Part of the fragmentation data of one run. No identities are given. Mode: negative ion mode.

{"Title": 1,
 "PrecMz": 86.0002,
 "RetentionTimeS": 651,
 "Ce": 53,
 "msms": [[53.6758,30],[54.3987,24],[58.6943,26],[80.7238,30],[86.0002,100]]}

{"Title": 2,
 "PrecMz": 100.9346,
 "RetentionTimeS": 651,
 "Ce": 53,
 "msms": [[55.0187,27],[59.0138,57],[62.4209,20],[64.3155,25],[65.2004,21],[69.1238,20],[73.0297,100]]}

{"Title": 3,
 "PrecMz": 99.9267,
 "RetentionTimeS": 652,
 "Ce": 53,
 "msms": [[51.9275,87],[57.2269,92],[58.3271,100],[75.1256,97]]}

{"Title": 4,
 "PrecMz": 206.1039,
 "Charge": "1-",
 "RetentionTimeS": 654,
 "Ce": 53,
 "msms": [[59.0137,52],[69.3741,51],[85.2015,58],[161.0471,100],[162.7005,63],[165.2578,55],[171.2386,61]]}

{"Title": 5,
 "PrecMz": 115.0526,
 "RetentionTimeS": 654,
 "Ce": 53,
 "msms": [[65.9380,68],[69.8882,70],[74.0247,100],[115.0526,96]]}

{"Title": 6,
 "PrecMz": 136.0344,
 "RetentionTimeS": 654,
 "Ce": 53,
 "msms": [[58.0506,36],[75.0091,68],[76.0126,100],[136.0341,71]]}

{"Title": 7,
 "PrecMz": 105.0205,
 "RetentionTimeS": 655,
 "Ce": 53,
 "msms": [[64.0434,26],[72.9935,56],[80.9439,30],[91.9746,35],[105.0206,100]]}

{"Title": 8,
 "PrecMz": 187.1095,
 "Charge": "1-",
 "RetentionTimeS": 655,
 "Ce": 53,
 "msms": [[58.0294,29],[91.9748,27],[115.0142,17],[145.0996,41],[187.1096,100]]}

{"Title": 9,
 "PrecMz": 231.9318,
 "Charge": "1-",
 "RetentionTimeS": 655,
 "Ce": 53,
 "msms": [[51.5139,35],[69.2565,41],[71.3619,39],[78.1642,40],[85.6333,44],[89.1424,43],[91.9749,70],[93.6362,43],[96.9205,42],[99.9272,100]]}

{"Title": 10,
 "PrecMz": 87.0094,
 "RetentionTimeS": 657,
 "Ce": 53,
 "msms": [[80.7434,12],[87.0094,100]]}

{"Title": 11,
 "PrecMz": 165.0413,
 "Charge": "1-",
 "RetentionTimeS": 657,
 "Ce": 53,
 "msms": [[79.9577,100],[106.9816,4],[124.0087,49]]}

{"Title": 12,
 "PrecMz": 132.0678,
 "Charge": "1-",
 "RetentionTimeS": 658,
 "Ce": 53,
 "msms": [[52.4997,34],[53.1001,35],[54.6470,38],[57.0346,38],[76.2167,37],[83.2268,40],[112.0421,64],[132.0679,100]]}

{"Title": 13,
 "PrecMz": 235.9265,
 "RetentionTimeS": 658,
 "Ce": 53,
 "msms": [[91.6720,32],[91.9727,100],[151.7989,36],[153.3549,33],[159.1880,33]]}

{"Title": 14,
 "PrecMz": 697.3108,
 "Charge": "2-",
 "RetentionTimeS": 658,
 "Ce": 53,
 "msms": [[99.8890,16],[109.3851,13],[177.2117,17],[188.1210,15],[195.6801,16],[244.0980,15],[293.3956,15],[380.4529,15],[617.5498,16],[697.3116,100],[851.8494,16]]}

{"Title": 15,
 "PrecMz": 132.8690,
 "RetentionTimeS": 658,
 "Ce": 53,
 "msms": [[86.4290,4],[88.0996,4],[99.1790,4],[99.7757,4],[115.0051,4],[132.8692,100]]}

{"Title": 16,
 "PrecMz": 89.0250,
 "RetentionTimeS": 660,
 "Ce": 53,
 "msms": [[71.0139,3],[87.0094,2],[89.0251,100]]}

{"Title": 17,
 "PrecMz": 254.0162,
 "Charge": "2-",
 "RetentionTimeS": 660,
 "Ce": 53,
 "msms": [[54.0569,30],[79.9577,96],[86.2173,35],[91.9767,100],[97.9804,37],[113.2050,40],[117.0363,76],[118.5361,33],[126.2846,43],[197.9306,35],[413.2056,40],[434.6907,37]]}

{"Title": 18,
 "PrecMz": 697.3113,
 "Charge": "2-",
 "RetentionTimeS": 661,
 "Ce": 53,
 "msms": [[127.0528,21],[130.0636,23],[158.2738,22],[180.0787,21],[246.3456,18],[537.4366,22],[697.3102,100]]}

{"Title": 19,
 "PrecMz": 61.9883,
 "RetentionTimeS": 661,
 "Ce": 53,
 "msms": [[61.9883,100]]}

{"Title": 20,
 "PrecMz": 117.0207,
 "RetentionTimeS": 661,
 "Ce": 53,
 "msms": [[59.0139,59],[71.0502,79],[73.0296,100],[99.9269,71]]}

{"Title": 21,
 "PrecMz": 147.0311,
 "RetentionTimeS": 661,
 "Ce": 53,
 "msms": [[51.8169,51],[52.4285,52],[54.3376,53],[55.2850,47],[59.0137,85],[62.4627,47],[87.0094,75],[87.9261,100],[95.6828,60],[98.5090,51],[102.7937,52],[111.3159,58]]}

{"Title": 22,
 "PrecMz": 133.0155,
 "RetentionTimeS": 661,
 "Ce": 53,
 "msms": [[58.0487,29],[90.0643,29],[91.9745,100],[109.1408,28]]}

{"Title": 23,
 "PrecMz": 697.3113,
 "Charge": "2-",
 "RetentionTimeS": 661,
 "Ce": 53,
 "msms": [[156.6685,88],[169.8717,77],[171.0773,88],[232.2393,94],[291.5042,97],[320.7700,85],[337.2786,87],[353.0091,89],[435.3113,82],[795.6489,100],[1183.1162,91]]}

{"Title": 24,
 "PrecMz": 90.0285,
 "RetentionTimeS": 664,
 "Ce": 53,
 "msms": [[52.0213,3],[86.9634,5],[90.0285,100]]}

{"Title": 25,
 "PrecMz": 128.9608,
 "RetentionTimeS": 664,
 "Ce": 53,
 "msms": [[50.3975,88],[55.5636,76],[59.1796,88],[82.8142,92],[84.9434,94],[95.5413,100],[101.1239,88]]}

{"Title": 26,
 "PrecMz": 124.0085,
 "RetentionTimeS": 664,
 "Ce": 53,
 "msms": [[79.9577,100],[124.0087,52]]}

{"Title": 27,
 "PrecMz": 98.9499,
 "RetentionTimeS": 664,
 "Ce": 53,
 "msms": [[52.8535,6],[54.5795,6],[59.3174,6],[65.1547,6],[78.6583,7],[82.9546,21],[89.5284,8],[98.9500,100]]}

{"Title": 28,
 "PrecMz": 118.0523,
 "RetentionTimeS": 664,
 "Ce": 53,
 "msms": [[66.0100,28],[70.1004,25],[72.0092,43],[74.0250,100]]}

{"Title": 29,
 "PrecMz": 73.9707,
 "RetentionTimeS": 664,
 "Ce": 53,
 "msms": [[52.4816,52],[54.3287,53],[60.2488,59],[63.4721,51],[64.8744,56],[73.9706,100]]}

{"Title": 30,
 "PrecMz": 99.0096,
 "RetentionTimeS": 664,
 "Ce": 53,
 "msms": [[71.0140,56],[82.9546,100],[99.0099,63]]}

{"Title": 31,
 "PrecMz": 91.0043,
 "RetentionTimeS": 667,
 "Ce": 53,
 "msms": [[59.8489,100],[73.7658,93],[79.0587,83]]}

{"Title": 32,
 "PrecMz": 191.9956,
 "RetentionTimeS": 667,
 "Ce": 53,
 "msms": [[79.9578,100],[124.0087,67]]}

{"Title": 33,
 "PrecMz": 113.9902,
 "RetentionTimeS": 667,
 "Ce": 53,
 "msms": [[52.4305,84],[71.8482,86],[79.9488,100],[88.6283,88],[98.0035,92]]}

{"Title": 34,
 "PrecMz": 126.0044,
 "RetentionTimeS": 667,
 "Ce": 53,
 "msms": [[81.9535,100],[81.9612,15],[126.0044,49]]}

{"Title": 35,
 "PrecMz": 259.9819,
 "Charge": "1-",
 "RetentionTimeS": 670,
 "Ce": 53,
 "msms": [[55.9431,5],[63.9568,6],[67.8880,5],[79.9577,100],[88.9392,5],[91.9727,8],[91.9773,7],[124.0086,85],[125.0780,7],[143.8269,6],[148.1749,5],[173.0203,6],[191.9960,14]]}

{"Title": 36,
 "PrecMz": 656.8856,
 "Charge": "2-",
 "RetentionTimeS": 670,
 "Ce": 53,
 "msms": [[112.9872,100],[248.9600,5],[316.9475,5],[384.9357,28],[452.9229,18],[520.9103,43],[588.8984,10]]}

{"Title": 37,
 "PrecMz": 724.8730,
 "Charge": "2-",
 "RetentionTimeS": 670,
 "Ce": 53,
 "msms": [[112.9871,100],[180.9740,5],[248.9601,4],[316.9478,7],[384.9356,6],[452.9229,30],[520.9105,16],[588.8985,39],[656.8861,8]]}

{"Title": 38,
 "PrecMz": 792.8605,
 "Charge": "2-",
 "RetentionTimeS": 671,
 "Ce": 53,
 "msms": [[112.9871,100],[180.9739,10],[248.9603,9],[316.9473,8],[384.9355,12],[452.9225,11],[520.9104,51],[588.8983,34],[656.8860,58],[724.8744,15],[792.8616,10],[928.8376,5],[996.8226,5],[1064.8080,4]]}

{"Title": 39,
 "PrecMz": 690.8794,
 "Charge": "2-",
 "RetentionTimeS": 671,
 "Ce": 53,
 "msms": [[112.9871,100],[180.9734,9],[228.4136,4],[248.9606,10],[316.9471,14],[384.9356,8],[452.9229,9],[520.9088,12],[588.8981,13],[656.8852,12],[724.8726,13],[792.8534,8],[860.8483,8],[928.8283,6],[1078.0006,5]]}

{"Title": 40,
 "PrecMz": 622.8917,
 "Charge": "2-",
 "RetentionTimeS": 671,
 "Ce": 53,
 "msms": [[91.9759,100],[159.4971,28],[206.0414,29],[233.9310,32],[236.3038,26],[355.5517,33],[386.7608,30],[417.7214,35],[444.6735,31],[535.0651,31],[544.1704,31],[631.6024,32],[699.5513,28],[770.0622,29],[1100.6068,33],[1169.5559,37]]}

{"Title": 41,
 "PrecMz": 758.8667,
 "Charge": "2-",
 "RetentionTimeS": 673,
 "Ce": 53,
 "msms": [[112.9870,100],[180.9742,13],[248.9604,14],[316.9482,10],[384.9348,7],[452.9225,8],[520.9102,9],[588.8954,8],[656.8848,8],[724.8727,7],[792.8624,12],[860.8523,13],[928.8340,11],[996.8349,9],[1064.8126,10],[1132.7903,4]]}

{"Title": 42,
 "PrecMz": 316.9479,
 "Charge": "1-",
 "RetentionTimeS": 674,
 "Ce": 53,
 "msms": [[73.8934,19],[91.9768,72],[112.9871,100],[113.9908,59],[134.9523,21],[306.9555,21]]}

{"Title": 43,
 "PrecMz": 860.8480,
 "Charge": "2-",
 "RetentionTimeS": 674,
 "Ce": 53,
 "msms": [[180.9741,25],[248.9609,22],[316.9478,14],[384.9357,10],[452.9234,24],[520.9097,23],[588.8984,99],[656.8859,50],[724.8741,100],[792.8615,36],[860.8502,20],[928.8407,8],[996.8193,10],[1064.8115,11],[1132.7979,14],[1200.7806,10],[1268.7762,11],[1336.7584,7]]}

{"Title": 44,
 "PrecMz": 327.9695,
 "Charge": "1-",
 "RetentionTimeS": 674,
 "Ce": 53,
 "msms": [[79.9577,100],[91.9762,11],[124.0087,81],[191.9966,14]]}

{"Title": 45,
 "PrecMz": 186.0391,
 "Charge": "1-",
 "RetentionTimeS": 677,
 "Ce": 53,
 "msms": [[72.0092,34],[74.0249,57],[118.0524,100]]}

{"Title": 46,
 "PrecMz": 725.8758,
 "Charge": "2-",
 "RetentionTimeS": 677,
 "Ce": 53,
 "msms": [[112.9870,100],[113.9902,19],[180.9738,5],[316.9487,5],[384.9362,6],[452.9214,11],[453.9246,20],[520.9088,8],[521.9140,12],[588.8972,11],[589.9030,37],[656.8755,4],[657.8896,9],[756.2942,4],[1239.9624,4]]}

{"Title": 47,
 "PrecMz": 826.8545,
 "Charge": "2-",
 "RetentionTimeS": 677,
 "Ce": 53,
 "msms": [[131.5271,8],[180.9740,67],[214.9160,13],[248.9609,100],[261.2493,16],[282.6945,14],[316.9481,43],[384.9373,45],[452.9222,45],[479.0221,18],[520.9094,38],[588.9001,44],[724.8743,45],[792.8645,37],[860.8516,49],[928.8380,57],[996.8285,74],[1064.8125,58],[1132.7928,58],[1200.7865,43],[1268.7645,48]]}

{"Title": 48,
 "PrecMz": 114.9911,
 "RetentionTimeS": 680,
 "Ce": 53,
 "msms": [[56.6573,88],[60.4025,81],[63.1512,84],[84.1215,97],[84.3186,88],[102.7068,100]]}

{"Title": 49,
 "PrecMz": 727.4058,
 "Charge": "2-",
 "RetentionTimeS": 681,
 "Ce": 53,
 "msms": [[112.9869,100],[114.9910,10],[118.0527,18],[131.4781,9],[135.4256,10],[149.2125,11],[163.1721,10],[166.0948,12],[186.0395,15],[302.1360,10],[522.5209,11],[549.2858,13]]}

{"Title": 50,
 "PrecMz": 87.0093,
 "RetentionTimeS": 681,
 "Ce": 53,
 "msms": [[51.9271,13],[54.8849,14],[70.8443,14],[87.0093,100]]}

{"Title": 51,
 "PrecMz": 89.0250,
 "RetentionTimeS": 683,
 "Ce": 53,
 "msms": [[71.0139,3],[87.0093,2],[89.0250,100]]}

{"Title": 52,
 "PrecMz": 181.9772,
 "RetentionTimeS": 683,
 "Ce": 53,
 "msms": [[67.2590,90],[77.1673,88],[77.4749,93],[86.5114,96],[87.5257,94],[90.1562,87],[113.9745,84],[146.8533,100]]}

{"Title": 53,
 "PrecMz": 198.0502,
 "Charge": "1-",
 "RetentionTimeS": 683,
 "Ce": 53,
 "msms": [[88.0410,100],[130.0634,14]]}

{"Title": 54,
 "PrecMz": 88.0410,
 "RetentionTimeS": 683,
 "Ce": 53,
 "msms": [[55.4244,2],[75.9940,2],[76.9118,2],[81.7407,2],[88.0410,100]]}

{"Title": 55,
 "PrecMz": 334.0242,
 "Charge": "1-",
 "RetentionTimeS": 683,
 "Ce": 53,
 "msms": [[88.0410,100],[112.9871,11],[130.0634,14],[142.0716,4],[198.0508,18]]}

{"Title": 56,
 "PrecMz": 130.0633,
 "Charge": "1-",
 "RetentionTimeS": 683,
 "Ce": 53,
 "msms": [[88.0411,100],[91.9756,6]]}

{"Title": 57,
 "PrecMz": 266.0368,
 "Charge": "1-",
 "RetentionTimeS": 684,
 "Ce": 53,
 "msms": [[66.0492,7],[88.0412,100],[91.9741,14],[130.0637,18],[136.8535,8],[198.0504,17],[222.2117,6],[251.7753,9],[259.2052,6]]}

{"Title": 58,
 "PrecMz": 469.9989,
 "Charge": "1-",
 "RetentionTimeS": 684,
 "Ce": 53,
 "msms": [[88.0411,100],[91.9767,5],[112.9871,24],[130.0634,19],[248.9604,14],[334.0246,18],[402.0142,7]]}

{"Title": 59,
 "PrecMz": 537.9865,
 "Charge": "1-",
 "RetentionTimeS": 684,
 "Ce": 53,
 "msms": [[88.0410,100],[91.9754,9],[112.9872,39],[130.0634,27],[156.0289,5],[248.9606,4],[316.9482,26],[402.0134,19],[469.9999,6]]}

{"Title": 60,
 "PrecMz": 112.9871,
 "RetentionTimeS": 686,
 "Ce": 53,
 "msms": [[52.9646,23],[69.9957,25],[84.9914,100],[88.9648,25],[91.9736,90]]}

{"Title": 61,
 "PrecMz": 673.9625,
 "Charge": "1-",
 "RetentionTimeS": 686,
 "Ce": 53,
 "msms": [[88.0410,100],[91.9765,9],[112.9871,62],[130.0636,21],[198.0496,6],[213.1397,4],[316.9476,12],[384.9327,8],[402.0102,4],[452.9273,9],[469.9987,5],[537.9860,16],[605.9716,6]]}

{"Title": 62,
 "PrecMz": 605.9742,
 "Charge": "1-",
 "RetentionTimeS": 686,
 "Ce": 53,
 "msms": [[88.0410,100],[112.9870,54],[130.0637,15],[248.9615,13],[316.9473,9],[334.0249,7],[384.9377,17],[402.0132,7],[469.9977,15],[537.9885,6]]}

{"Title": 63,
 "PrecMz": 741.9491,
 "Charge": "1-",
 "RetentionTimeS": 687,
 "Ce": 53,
 "msms": [[85.0859,4],[88.0410,100],[91.9709,8],[91.9771,15],[95.0196,5],[112.9871,77],[130.0635,15],[163.9301,5],[175.7986,5],[198.0504,6],[241.1523,5],[316.9479,8],[384.9346,12],[425.5040,5],[470.0003,9],[495.9718,6],[605.9751,10],[664.5378,5]]}

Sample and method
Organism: Rattus norvegicus
MS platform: Thermo Q Exactive Orbitrap
Health: control (group housed)
Time: 3 weeks treatment
Treatment: vehicle (saline)
Material: serum
Sample: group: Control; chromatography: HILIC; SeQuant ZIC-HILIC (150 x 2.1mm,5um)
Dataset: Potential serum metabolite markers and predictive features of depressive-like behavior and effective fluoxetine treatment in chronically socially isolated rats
